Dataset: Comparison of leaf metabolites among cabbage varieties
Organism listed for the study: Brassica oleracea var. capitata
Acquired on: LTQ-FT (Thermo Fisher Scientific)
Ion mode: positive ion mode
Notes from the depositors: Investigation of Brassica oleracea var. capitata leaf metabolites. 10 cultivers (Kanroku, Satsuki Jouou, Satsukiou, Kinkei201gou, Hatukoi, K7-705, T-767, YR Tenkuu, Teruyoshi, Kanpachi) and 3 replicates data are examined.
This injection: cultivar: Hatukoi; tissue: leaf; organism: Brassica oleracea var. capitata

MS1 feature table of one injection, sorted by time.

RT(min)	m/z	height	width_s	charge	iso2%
50.90	703.213	1.2e4	43	-	-
50.90	728.489	1.2e4	11	-	-
50.90	685.496	8.8e3	32	-	-
50.92	311.995	1.4e4	95	-	-
50.92	1139.582	1.3e4	20	-	-
50.92	1063.511	1.3e4	23	-	-
50.92	1107.676	1.1e4	39	-	-
50.92	610.306	8.3e3	20	-	-
50.96	1014.793	3.2e4	95	-	-
50.96	1023.783	2.2e4	39	-	-
50.96	609.269	1.7e4	7	-	-
50.96	539.623	1.3e4	12	-	-
50.96	780.516	1.3e4	47	-	-
50.96	872.525	9.8e3	47	-	-
50.96	1102.778	8.2e3	54	-	-
50.96	381.026	7.2e3	27	-	-
50.99	308.000	3.8e4	29	-	-
50.99	828.657	1.4e4	44	-	-
50.99	851.253	1.2e4	39	-	-
51.01	382.029	3.7e4	113	-	-
51.01	541.281	1.4e4	31	-	-
51.01	1102.637	1.0e4	63	-	-
51.01	1147.759	8.5e3	20	-	-
51.01	1124.797	7.9e3	14	-	-
51.04	997.766	4.1e4	204	1	-
51.04	1024.785	1.6e4	27	-	-
51.04	1125.611	1.6e4	37	-	-
51.04	702.537	1.3e4	25	-	-
51.04	919.655	1.2e4	102	-	-
51.04	1118.765	1.2e4	63	-	-
51.04	640.286	1.0e4	21	-	-
51.04	1123.507	9.7e3	41	-	-
51.04	609.238	8.4e3	14	-	-
51.04	615.405	7.7e3	7	-	-
51.07	1124.722	4.0e4	90	-	-
51.07	1319.770	2.7e4	152	-	-
51.07	376.022	2.3e4	13	-	-
51.07	1315.740	1.8e4	61	-	-
51.07	612.208	1.5e4	54	-	-
51.07	610.211	9.8e3	13	-	-
51.07	925.272	9.2e3	11	-	-
51.07	1311.056	7.3e3	13	-	-
51.11	1060.513	2.1e4	61	-	-
51.11	1101.633	1.7e4	39	-	-
51.11	742.538	1.4e4	24	-	-
51.11	1122.648	1.1e4	16	-	-
51.11	379.046	9.5e3	46	-	-
51.11	643.587	9.0e3	13	-	-
51.14	1317.754	1.7e4	69	-	-
51.14	336.326	1.5e4	7	-	-
51.14	1127.692	1.4e4	33	-	-
51.14	235.186	1.2e4	35	-	-
51.14	1086.530	1.1e4	35	-	-
51.17	381.035	5.2e4	21	-	-
51.17	1084.691	2.9e4	202	-	-
51.17	810.399	2.4e4	36	-	-
51.17	1037.780	1.5e4	39	-	-
51.17	237.187	9.0e3	11	-	-
51.17	1125.762	8.3e3	39	-	-
51.17	872.539	7.8e3	13	-	-
51.20	309.997	3.2e4	11	-	-
51.20	1062.508	1.8e4	78	-	-
51.20	1065.638	1.2e4	21	-	-
51.20	1022.769	9.9e3	31	-	-
51.23	658.510	2.2e4	46	-	-
51.23	617.514	1.7e4	37	-	-
51.23	266.232	1.5e4	37	-	-
51.23	1101.767	9.4e3	91	-	-
51.23	685.452	8.4e3	17	-	-
51.26	796.594	1.9e4	43	-	-
51.26	1139.695	9.6e3	28	-	-
51.26	1119.770	8.3e3	9	-	-
51.26	1102.788	7.3e3	13	-	-
51.29	1088.522	1.5e4	44	-	-
51.29	1092.841	1.3e4	52	-	-
51.29	1321.779	1.2e4	11	-	-
51.29	307.994	7.2e3	17	-	-
51.33	732.593	1.7e4	28	-	-
51.33	1465.124	1.7e4	15	-	-
51.33	1176.195	1.5e4	23	2	-
51.33	730.539	1.2e4	10	-	-
51.36	1340.836	1.9e4	32	1	-
51.36	1370.378	1.2e4	33	-	-
51.36	754.546	1.1e4	26	-	-
51.39	732.528	5.7e4	28	1	-
51.39	308.000	3.9e4	10	-	-
51.39	1293.756	3.6e4	162	-	-
51.39	1320.774	2.1e4	164	-	-
51.39	610.210	1.4e4	19	-	-
51.39	1061.515	1.3e4	75	-	-
51.39	703.213	1.2e4	15	-	-
51.39	811.402	1.1e4	23	-	-
51.42	1103.703	4.4e4	1388	1	-
51.42	1015.796	2.0e4	97	-	-
51.42	1464.120	1.9e4	17	-	-
51.42	1121.732	1.7e4	19	-	-
51.42	379.029	1.5e4	55	-	-
51.42	1296.770	1.3e4	29	-	-
51.42	871.551	1.2e4	35	-	-
51.42	1085.695	1.2e4	63	-	-
51.42	1102.616	1.2e4	49	-	-
51.42	871.618	9.9e3	42	-	-
51.42	810.437	9.1e3	54	-	-
51.42	1118.791	9.0e3	36	-	-
51.42	758.535	8.1e3	30	-	-
51.45	381.035	5.1e4	9	-	-
51.45	377.032	2.2e4	72	-	-
51.45	609.270	2.0e4	46	-	-
51.45	381.028	7.9e3	53	-	-
51.48	309.997	3.5e4	17	-	-
51.48	614.483	1.6e4	30	-	-
51.48	702.473	9.1e3	17	-	-
51.52	1139.570	1.4e4	40	-	-
51.55	391.283	3.1e4	15	-	-
51.55	1036.778	1.5e4	61	-	-
51.58	1040.809	2.3e4	71	-	-
51.58	1316.742	1.8e4	23	-	-
51.58	1107.675	1.5e4	11	-	-
51.58	1125.726	1.5e4	28	-	-
51.58	688.501	8.8e3	9	-	-
51.58	1017.811	8.8e3	15	-	-
51.61	1294.760	2.8e4	118	1	-
51.61	1119.765	1.0e4	11	-	-
51.61	1114.729	8.6e3	25	-	-
51.61	309.004	7.4e3	9	-	-
51.64	570.458	2.1e4	43	-	-
51.64	705.526	1.3e4	48	-	-
51.64	727.511	1.3e4	14	-	-
51.70	309.997	3.9e4	21	-	-
51.70	811.919	1.8e4	37	-	-
51.70	641.271	1.5e4	113	-	-
51.70	1041.813	1.4e4	68	-	-
51.70	1088.520	1.4e4	53	-	-
51.70	1123.825	1.0e4	18	-	-
51.70	391.289	8.6e3	26	-	-
51.70	702.479	8.3e3	16	-	-
51.70	519.140	7.5e3	24	-	-
51.73	236.180	2.1e4	96	-	-
51.73	1153.156	1.0e4	26	-	-
51.76	391.274	1.2e4	21	-	-
51.76	1125.761	1.1e4	29	-	-
51.76	843.656	1.1e4	12	-	-
51.76	359.746	1.0e4	22	-	-
51.76	382.038	8.8e3	26	-	-
51.76	537.149	8.5e3	10	-	-
51.78	308.000	5.0e4	17	-	-
51.78	382.029	4.1e4	10	-	-
51.78	818.413	1.7e4	26	-	-
51.78	866.530	1.2e4	48	-	-
51.78	843.627	1.0e4	19	-	-
51.78	777.234	9.2e3	41	-	-
51.78	810.437	8.8e3	50	-	-
51.78	1119.798	7.2e3	25	-	-
51.78	685.450	7.1e3	14	-	-
51.81	999.559	2.4e4	23	1	-
51.81	766.316	1.5e4	10	-	-
51.81	1038.792	1.2e4	19	-	-
51.81	842.654	1.1e4	75	-	-
51.81	1102.636	1.0e4	38	-	-
51.81	1139.730	8.7e3	31	-	-
51.84	541.281	2.1e4	7	-	-
51.84	1370.382	1.7e4	47	-	-
51.84	1085.696	1.3e4	26	-	-
51.84	852.250	1.2e4	9	-	-
51.84	223.526	7.8e3	14	-	-
51.87	625.457	1.5e4	21	-	-
51.87	872.527	1.0e4	63	-	-
51.87	643.588	9.2e3	39	-	-
51.90	381.035	5.5e4	37	-	-
51.90	811.377	9.9e3	22	-	-
51.93	308.001	4.4e4	14	1	-
51.93	378.018	2.2e4	41	-	-
51.93	526.431	2.0e4	22	-	-
51.93	1101.633	1.7e4	29	-	-
51.93	924.272	1.3e4	32	-	-
51.93	397.383	1.3e4	43	-	-
51.93	376.051	1.1e4	116	-	-
51.93	1321.777	1.1e4	30	-	-
51.93	1090.517	1.0e4	22	-	-
51.96	957.635	4.4e4	24	-	-
51.96	382.029	3.5e4	9	-	-
51.96	702.214	3.1e4	98	-	-
51.96	1146.756	1.4e4	34	-	-
51.96	1310.051	8.7e3	26	-	-
51.99	776.233	1.9e4	76	-	-
51.99	865.527	1.8e4	27	-	-
51.99	844.679	1.7e4	60	-	-
51.99	658.510	1.1e4	22	-	-
52.01	625.276	1.9e4	47	-	-
52.04	1124.721	4.8e4	27	-	-
52.04	1060.512	1.6e4	34	-	-
52.04	377.046	1.5e4	33	1	-
52.04	811.920	1.5e4	30	-	-
52.04	1123.794	1.3e4	144	-	-
52.04	958.638	1.2e4	19	-	-
52.04	657.266	1.1e4	12	-	-
52.07	309.997	3.5e4	13	-	-
52.07	376.022	2.6e4	40	-	-
52.07	961.587	1.9e4	22	-	-
52.07	1124.537	1.9e4	41	-	-
52.07	482.405	1.6e4	41	-	-
52.07	1369.384	1.5e4	31	-	-
52.07	541.281	1.4e4	15	-	-
52.07	818.915	1.2e4	12	-	-
52.07	599.503	1.1e4	20	-	-
52.07	1119.768	9.9e3	21	-	-
52.07	1123.505	9.6e3	60	-	-
52.07	778.556	7.9e3	27	-	-
52.07	237.187	7.1e3	30	-	-
52.10	380.025	1.2e4	13	-	-
52.10	609.238	1.1e4	59	-	-
52.10	537.149	9.6e3	15	-	-
52.13	871.551	1.2e4	25	-	-
52.13	1089.521	1.1e4	51	-	-
52.13	717.528	1.0e4	28	-	-
52.13	998.290	9.4e3	34	1	-
52.16	842.624	1.4e4	16	-	-
52.16	742.538	1.1e4	28	-	-
52.16	1020.754	1.1e4	17	-	-
52.16	555.175	8.8e3	15	-	-
52.16	1028.810	8.4e3	23	-	-
52.16	430.371	7.5e3	22	-	-
52.18	730.539	1.6e4	18	-	-
52.18	1368.384	1.2e4	27	-	-
52.21	885.553	1.3e4	19	-	-
52.21	1318.761	1.1e4	16	-	-
52.21	1114.729	1.1e4	14	-	-
52.24	777.552	1.7e4	31	-	-
52.24	864.655	1.2e4	33	-	-
52.24	738.508	9.6e3	21	-	-
52.24	871.622	9.4e3	13	-	-
52.26	377.047	1.2e4	14	-	-
52.26	352.321	9.6e3	12	-	-
52.26	1442.406	8.4e3	19	-	-
52.26	919.654	7.4e3	16	-	-
52.29	309.997	3.1e4	15	-	-
52.29	704.211	1.2e4	8	-	-
52.29	666.603	9.1e3	6	-	-
52.32	799.534	2.8e4	32	-	-
52.34	381.036	4.0e4	8	-	-
52.34	1385.826	2.5e4	22	-	-
52.34	235.185	1.3e4	38	-	-
52.34	727.510	9.2e3	29	-	-
52.39	815.509	1.2e4	27	-	-
52.39	794.536	1.2e4	26	1	-
52.39	526.432	9.1e3	17	-	-
52.39	1101.611	8.2e3	14	-	-
52.42	1107.676	1.5e4	45	-	-
52.42	851.253	1.3e4	63	-	-
52.42	1199.191	1.2e4	20	-	-
52.42	794.561	9.4e3	11	-	-
52.42	727.329	7.2e3	14	-	-
52.44	616.502	4.1e4	40	1	-
52.44	656.280	1.7e4	30	-	-
52.44	800.537	1.5e4	23	-	-
52.44	378.018	1.5e4	12	-	-
52.44	1386.831	1.3e4	23	-	-
52.47	997.570	2.2e4	26	1	-
52.47	1134.746	1.5e4	25	-	-
52.47	266.232	1.2e4	47	-	-
52.47	608.243	1.0e4	10	-	-
52.49	381.035	4.3e4	9	-	-
52.49	841.466	2.2e4	32	1	-
52.49	311.995	1.5e4	14	-	-
52.49	1199.693	1.3e4	14	-	-
52.49	1139.732	9.7e3	47	-	-
52.52	309.997	2.7e4	14	-	-
52.54	608.329	1.2e4	20	-	-
52.54	1291.769	1.0e4	29	-	-
52.57	655.277	3.9e4	24	-	-
52.57	607.240	2.7e4	18	1	-
52.57	639.282	1.9e4	15	-	-
52.57	607.233	1.5e4	18	-	-
52.57	1213.485	1.3e4	26	-	-
52.59	378.018	1.3e4	6	-	-
52.62	1085.694	1.3e4	12	-	-
52.62	235.186	1.3e4	24	-	-
52.62	701.283	1.1e4	14	-	-
52.64	381.035	4.6e4	17	-	-
52.64	1123.753	4.0e4	181	1	-
52.64	308.001	3.8e4	14	-	-
52.64	816.657	3.7e4	58	-	-
52.64	606.284	1.5e4	20	-	-
52.64	1216.569	1.4e4	17	-	-
52.64	609.320	1.1e4	26	-	-
52.64	640.287	1.0e4	12	-	-
52.67	607.325	2.7e4	12	-	-
52.67	1119.652	1.2e4	58	-	-
52.67	1101.767	1.1e4	14	-	-
52.67	1118.766	8.8e3	37	-	-
52.69	811.401	1.2e4	27	-	-
52.72	1121.642	2.2e4	146	-	-
52.72	1215.558	1.6e4	26	-	-
52.72	724.336	1.2e4	40	-	-
52.72	998.291	1.0e4	26	-	-
52.74	1495.768	1.9e4	230	-	-
52.74	1142.660	1.6e4	154	-	-
52.74	871.552	1.2e4	14	-	-
52.77	308.000	3.4e4	14	-	-
52.77	817.661	2.1e4	46	-	-
52.77	733.477	1.3e4	12	-	-
52.77	666.603	1.2e4	11	-	-
52.77	223.519	9.8e3	11	-	-
52.80	1122.645	2.0e4	54	-	-
52.80	397.383	1.0e4	24	-	-
52.82	1141.660	5.0e4	229	-	-
52.82	1121.734	8.1e3	48	-	-
52.87	1124.721	5.2e4	15	1	-
52.87	1106.672	2.9e4	167	-	-
52.87	429.372	1.7e4	18	-	-
52.87	702.538	7.4e3	31	-	-
52.87	728.485	7.2e3	8	-	-
52.90	712.500	1.2e4	19	-	-
52.90	1124.509	8.5e3	12	-	-
52.92	708.466	2.1e4	68	-	-
52.92	703.213	1.2e4	31	-	-
52.92	1089.517	9.8e3	20	-	-
52.92	1153.660	9.3e3	12	-	-
52.92	710.484	8.3e3	9	-	-
52.95	378.018	1.4e4	22	-	-
52.95	871.532	1.2e4	12	-	-
52.98	1140.577	1.4e4	94	-	-
53.00	1153.156	1.1e4	14	-	-
53.00	1104.708	7.1e3	15	-	-
53.03	1105.668	4.0e4	223	-	-
53.03	309.998	2.9e4	25	-	-
53.03	1320.773	1.8e4	46	-	-
53.03	1317.753	1.3e4	25	-	-
53.03	1125.760	1.3e4	91	-	-
53.03	359.753	1.2e4	11	-	-
53.03	1371.383	1.2e4	30	-	-
53.03	1062.508	1.1e4	12	-	-
53.05	376.021	2.0e4	14	-	-
53.05	1139.575	1.7e4	152	-	-
53.05	850.253	1.7e4	20	1	-
53.05	1126.628	7.4e3	9	-	-
53.08	1126.690	5.2e4	278	-	-
53.08	236.180	1.9e4	110	-	-
53.08	728.367	1.0e4	73	-	-
53.10	1315.738	1.5e4	25	-	-
53.10	1023.781	1.2e4	11	-	-
53.13	381.035	4.2e4	48	-	-
53.13	376.021	1.5e4	8	-	-
53.13	885.553	1.2e4	8	-	-
53.13	352.259	1.1e4	6	-	-
53.13	1383.400	8.9e3	17	-	-
53.13	729.447	7.9e3	67	-	-
53.16	308.000	3.4e4	18	-	-
53.16	726.326	1.4e4	31	-	-
53.16	643.588	1.1e4	85	-	-
53.16	777.234	8.5e3	14	-	-
53.16	925.273	7.5e3	9	-	-
53.18	724.492	4.1e4	108	1	-
53.18	309.998	2.7e4	16	-	-
53.18	359.753	1.4e4	8	-	-
53.18	1088.521	1.3e4	29	-	-
53.18	311.995	9.3e3	68	-	-
53.18	1126.609	9.2e3	16	-	-
53.21	687.495	1.6e4	16	-	-
53.21	223.521	1.4e4	20	-	-
53.21	702.475	1.0e4	19	-	-
53.21	726.377	9.7e3	21	-	-
53.21	1444.402	9.7e3	26	-	-
53.21	1318.762	7.3e3	9	-	-
53.23	742.539	1.2e4	72	-	-
53.23	1140.698	1.0e4	60	-	-
53.26	733.478	1.6e4	62	-	-
53.26	1153.154	1.4e4	9	-	-
53.26	429.373	1.3e4	25	-	-
53.26	377.047	1.3e4	13	-	-
53.26	1124.798	1.0e4	45	-	-
53.26	1123.824	8.1e3	8	-	-
53.26	730.527	7.0e3	12	-	-
53.28	495.114	4.9e4	89	-	-
53.28	469.353	1.9e4	8	-	-
53.28	717.526	1.2e4	41	-	-
53.28	1140.586	1.1e4	14	-	-
53.28	1140.735	8.3e3	15	-	-
53.31	871.620	7.6e3	19	-	-
53.31	702.537	7.4e3	28	-	-
53.34	308.000	3.6e4	20	-	-
53.34	726.508	3.0e4	96	-	-
53.34	1123.534	2.3e4	34	-	-
53.34	376.021	1.6e4	36	-	-
53.34	824.544	1.5e4	61	-	-
53.34	776.233	1.4e4	74	-	-
53.34	430.371	1.2e4	40	-	-
53.36	1370.382	1.4e4	71	-	-
53.36	1316.742	1.1e4	50	-	-
53.36	380.025	9.0e3	8	-	-
53.39	235.174	1.3e4	69	-	-
53.39	1127.692	1.3e4	45	-	-
53.39	738.508	1.1e4	40	-	-
53.39	1154.159	8.2e3	15	-	-
53.42	309.997	3.3e4	8	-	-
53.42	818.914	1.5e4	23	-	-
53.42	497.111	1.5e4	40	-	-
53.42	584.473	1.4e4	16	-	-
53.42	885.553	1.4e4	50	1	-
53.42	871.552	1.1e4	35	-	-
